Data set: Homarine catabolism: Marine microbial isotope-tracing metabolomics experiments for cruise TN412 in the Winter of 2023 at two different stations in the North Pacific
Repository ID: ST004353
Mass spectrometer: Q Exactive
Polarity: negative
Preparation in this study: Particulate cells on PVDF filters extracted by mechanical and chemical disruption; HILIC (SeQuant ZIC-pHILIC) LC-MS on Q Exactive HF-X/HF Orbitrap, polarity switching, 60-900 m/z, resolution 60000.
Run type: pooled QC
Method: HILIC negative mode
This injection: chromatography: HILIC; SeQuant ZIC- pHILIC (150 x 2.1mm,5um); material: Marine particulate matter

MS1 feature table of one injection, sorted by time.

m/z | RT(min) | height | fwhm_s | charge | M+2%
164.057 | 8.52 | 6.4e4 | 23 | - | -
184.007 | 8.52 | 5.1e4 | 11 | - | -
170.072 | 8.52 | 4.7e4 | 10 | - | -
231.100 | 8.52 | 4.7e4 | 26 | - | -
124.059 | 8.52 | 4.6e4 | 29 | - | -
267.100 | 8.52 | 4.5e4 | 9 | - | -
121.029 | 8.55 | 8.4e4 | 9 | - | -
129.045 | 8.55 | 5.3e4 | 4 | - | -
192.077 | 8.58 | 3.8e4 | 9 | - | -
95.979 | 8.60 | 1.7e5 | 121 | - | -
148.112 | 8.61 | 4.1e4 | 9 | - | -
176.065 | 8.63 | 4.1e4 | 6 | - | -
61.004 | 8.64 | 5.9e4 | 13 | - | -
152.082 | 8.64 | 4.9e4 | 16 | - | -
251.105 | 8.64 | 4.7e4 | 32 | - | -
115.039 | 8.66 | 6.6e4 | 81 | - | -
207.088 | 8.66 | 5.6e4 | 78 | - | -
93.019 | 8.66 | 5.0e4 | 18 | - | -
165.041 | 8.66 | 4.4e4 | 5 | - | -
171.138 | 8.66 | 3.9e4 | 13 | - | -
119.043 | 8.67 | 6.1e4 | 33 | - | -
76.990 | 8.69 | 7.3e4 | 52 | - | -
66.017 | 8.69 | 6.6e4 | 8 | - | -
103.029 | 8.69 | 6.3e4 | 68 | - | -
160.070 | 8.69 | 6.3e4 | 40 | - | -
68.024 | 8.69 | 5.2e4 | 5 | - | -
105.032 | 8.69 | 4.6e4 | 6 | - | -
266.116 | 8.69 | 4.4e4 | 7 | - | -
158.054 | 8.70 | 6.7e4 | 27 | - | -
80.024 | 8.70 | 5.8e4 | 6 | - | -
61.027 | 8.70 | 5.5e4 | 5 | - | -
240.089 | 8.70 | 3.8e4 | 4 | - | -
116.034 | 8.72 | 5.9e4 | 69 | - | -
239.140 | 8.72 | 4.8e4 | 44 | - | -
78.918 | 8.72 | 4.7e4 | 12 | - | -
217.084 | 8.73 | 4.4e4 | 14 | - | -
80.011 | 8.78 | 4.8e4 | 22 | - | -
76.969 | 8.80 | 3.9e5 | 323 | - | -
181.051 | 8.80 | 4.7e4 | 7 | - | -
129.045 | 8.80 | 4.5e4 | 18 | - | -
